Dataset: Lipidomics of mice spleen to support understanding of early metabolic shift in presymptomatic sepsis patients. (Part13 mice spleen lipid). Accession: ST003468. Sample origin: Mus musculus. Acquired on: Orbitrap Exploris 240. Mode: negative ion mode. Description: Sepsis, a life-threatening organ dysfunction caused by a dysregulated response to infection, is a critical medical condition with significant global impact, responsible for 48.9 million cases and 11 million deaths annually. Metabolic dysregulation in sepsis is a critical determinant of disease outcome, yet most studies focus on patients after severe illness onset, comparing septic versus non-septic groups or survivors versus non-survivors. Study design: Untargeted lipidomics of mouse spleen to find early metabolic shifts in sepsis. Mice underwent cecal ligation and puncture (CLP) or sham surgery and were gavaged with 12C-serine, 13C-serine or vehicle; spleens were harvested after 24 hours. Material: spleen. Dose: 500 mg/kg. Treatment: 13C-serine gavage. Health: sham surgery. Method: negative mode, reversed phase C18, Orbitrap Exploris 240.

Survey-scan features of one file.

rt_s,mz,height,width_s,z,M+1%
141,535.116,2.5e5,4,-,-
141,604.043,2.4e5,5,-,-
141,561.040,2.2e5,5,-,-
141,255.770,1.6e5,6,-,-
141,629.987,1.4e5,9,-,-
142,389.076,8.0e5,7,1,29
142,533.118,5.7e5,5,-,-
142,645.073,5.3e5,5,1,34
142,417.071,5.0e5,4,-,-
142,619.015,4.4e5,5,1,59
142,627.067,4.3e5,5,1,64
142,544.038,3.3e5,4,1,57
142,534.119,3.3e5,4,-,-
142,674.027,3.1e5,4,-,-
142,620.091,2.4e5,5,-,-
142,551.147,2.3e5,6,-,-
142,601.006,4.9e5,5,1,30
142,593.097,2.8e5,5,-,-
142,371.065,2.5e5,4,-,-
142,552.012,1.4e5,4,-,-
143,811.319,8.7e5,3,1,51
144,440.074,3.5e5,3,-,-
144,442.071,2.3e5,3,-,-
144,391.073,1.7e5,7,-,-
144,1022.155,2.3e5,3,1,89
144,567.088,2.1e5,3,-,-
144,249.978,1.7e5,30,-,-
144,857.325,1.3e5,3,-,-
144,637.142,1.1e5,4,-,-
145,595.095,5.7e5,5,1,50
145,717.104,5.6e5,4,1,68
145,785.092,3.9e5,4,-,-
145,652.044,3.7e5,4,1,50
145,707.075,2.4e5,3,1,48
145,656.067,2.0e5,3,-,-
145,445.085,1.4e5,3,-,-
145,866.219,1.4e5,3,-,-
145,867.222,1.3e5,2,-,-
145,225.897,1.3e5,30,-,-
145,868.217,1.3e5,3,-,-
145,691.997,1.2e5,3,-,-
146,670.028,6.9e5,5,1,50
146,787.065,4.8e5,4,1,76
146,805.992,4.7e5,4,1,48
146,635.980,4.5e5,4,1,33
146,795.964,3.9e5,3,1,62
146,680.056,2.5e5,5,1,69
146,654.992,1.3e5,3,-,-
146,659.999,3.7e5,4,1,65
149,210.950,6.4e5,31,-,-
150,547.092,2.5e5,8,1,43
150,555.988,1.1e5,5,-,-
152,419.180,2.0e5,4,1,36
153,215.868,2.8e5,31,-,-
154,204.974,1.5e5,28,-,-
156,207.837,4.0e5,32,-,-
156,607.059,3.3e5,5,1,44
156,615.955,1.4e5,5,1,44
156,625.983,1.2e5,5,1,53
158,468.150,2.3e5,5,1,19
158,504.128,2.1e5,5,1,24
159,299.002,2.2e5,30,-,-
161,671.099,1.7e5,5,1,61
161,229.874,1.3e5,30,-,-
161,465.304,6.4e5,5,1,29
161,217.866,1.9e5,30,-,-
162,209.834,1.6e5,28,-,-
163,205.840,4.0e5,30,-,-
168,651.103,4.5e5,5,1,51
168,670.028,3.9e5,5,1,46
168,419.180,1.8e5,4,1,29
168,659.999,1.6e5,7,1,50
168,680.057,1.4e5,5,1,61
169,255.822,1.8e5,28,-,-
169,219.845,7.2e5,29,-,-
169,341.049,2.8e5,30,-,-
169,229.920,1.5e5,29,-,-
170,221.842,4.6e5,29,-,-
170,257.819,1.8e5,28,-,-
170,261.892,1.3e5,28,-,-
170,502.138,1.3e5,30,1,32
173,769.995,8.4e5,7,-,-
173,767.053,3.2e5,8,1,65
174,773.990,7.3e5,7,1,45
174,796.028,6.2e5,8,-,-
174,730.119,5.6e5,8,-,-
174,769.129,4.2e5,8,1,69
174,758.025,3.9e5,8,-,-
174,700.124,3.2e5,7,-,-
174,760.022,3.2e5,8,-,-
174,232.764,1.9e5,45,-,-
174,780.027,1.6e5,7,-,-
175,697.127,4.6e5,6,-,-
175,699.124,3.8e5,7,-,-
175,741.012,3.0e5,8,-,-
175,201.071,2.6e5,5,-,-
175,672.149,2.2e5,7,-,-
175,823.063,2.0e5,6,-,-
175,638.833,1.8e5,6,-,-
175,700.049,1.8e5,5,-,-
175,227.492,1.7e5,6,-,-
175,744.003,1.7e5,5,-,-
175,357.085,1.2e5,4,-,-
175,298.046,8.7e5,4,-,-
175,635.150,5.5e5,5,1,61
175,793.110,4.8e5,8,1,50
175,804.057,4.5e5,7,1,82
175,203.074,4.4e5,5,-,-
175,570.846,3.7e5,6,-,-
175,225.025,3.7e5,5,-,-
175,738.082,3.6e5,5,1,65
175,317.072,3.3e5,4,-,-
175,750.042,3.1e5,7,-,-
175,755.037,1.9e5,6,-,-
175,753.041,1.6e5,5,-,-
175,255.770,1.5e5,8,-,-
176,241.056,7.4e5,4,-,-
176,775.104,7.0e5,6,1,62
176,772.992,5.9e5,7,-,-
176,299.044,5.2e5,4,-,-
176,224.028,4.8e5,3,-,-
176,795.032,4.4e5,8,-,-
176,732.023,4.1e5,8,1,59
176,741.134,3.3e5,8,1,55
176,709.078,3.1e5,4,-,-
176,689.138,3.1e5,6,-,-
176,767.153,2.6e5,8,-,-
176,680.158,2.5e5,5,-,-
176,699.049,2.2e5,5,-,-
176,359.083,2.0e5,5,-,-
176,701.122,1.8e5,7,-,-
176,315.058,1.6e5,3,-,-
176,321.904,1.5e5,54,-,-
176,711.072,1.4e5,10,-,-
176,634.154,1.3e5,4,-,-
176,1331.209,1.2e5,5,-,-
177,740.012,6.1e5,8,-,-
177,770.996,5.0e5,7,-,-
177,1270.229,3.7e5,5,1,72
177,797.028,3.4e5,8,1,50
177,1332.209,1.8e5,5,1,107
177,757.025,5.9e5,8,-,-
177,752.081,2.9e5,7,-,-
177,698.128,2.2e5,8,-,-
177,822.063,2.2e5,7,-,-
177,795.108,1.6e5,3,-,-
177,1307.202,1.2e5,4,-,-
178,794.030,8.0e5,8,-,-
178,759.022,5.3e5,8,-,-
178,731.117,1.9e5,6,-,-
178,812.034,1.9e5,7,-,-
179,742.051,3.6e5,8,1,76
179,761.023,1.6e5,8,-,-
179,655.068,1.6e5,6,-,-
179,836.076,1.3e5,5,-,-
179,745.115,3.6e5,5,1,71
179,991.418,3.0e5,3,1,82
179,341.048,1.4e5,3,-,-
179,769.052,1.4e5,3,-,-
179,656.068,1.1e5,5,-,-
181,518.143,9.5e5,4,1,23
181,522.136,2.8e5,4,1,32
181,954.282,2.3e5,5,1,73
181,570.210,1.9e5,4,-,-
181,631.078,1.7e5,5,1,63
181,457.297,1.5e5,5,1,27
181,957.280,1.1e5,2,1,51
181,473.270,7.9e5,4,1,25
181,502.223,6.1e5,5,1,25
181,445.275,3.4e5,4,1,24
181,486.159,3.2e5,4,1,33
181,505.172,2.9e5,4,1,25
181,505.051,2.4e5,4,1,49
181,480.170,1.8e5,4,1,27
181,935.357,1.4e5,6,-,-
181,393.277,1.3e5,3,-,-
182,791.123,1.3e5,4,1,70
183,421.226,3.2e5,5,-,-
183,426.103,2.9e5,5,1,21
183,355.158,2.7e5,5,-,-
183,374.132,2.4e5,5,1,25
183,373.045,2.3e5,5,-,-
183,467.190,2.0e5,5,1,27
183,594.396,1.4e5,4,1,48
183,417.207,1.1e5,5,-,-
183,416.074,9.9e5,5,1,20
183,641.107,4.6e5,3,1,53
183,384.161,3.7e5,5,1,22
183,420.068,2.9e5,5,1,18
183,476.085,2.2e5,5,1,26
183,299.026,1.5e5,5,-,-
183,644.105,1.2e5,3,-,-
185,221.889,1.5e5,6,-,-
185,219.892,1.4e5,6,-,-
185,734.018,6.8e5,3,1,64
185,738.013,3.1e5,3,-,-
185,207.837,2.3e5,5,-,-
185,205.840,2.2e5,8,-,-
185,215.868,1.9e5,9,-,-
185,255.822,1.3e5,8,-,-
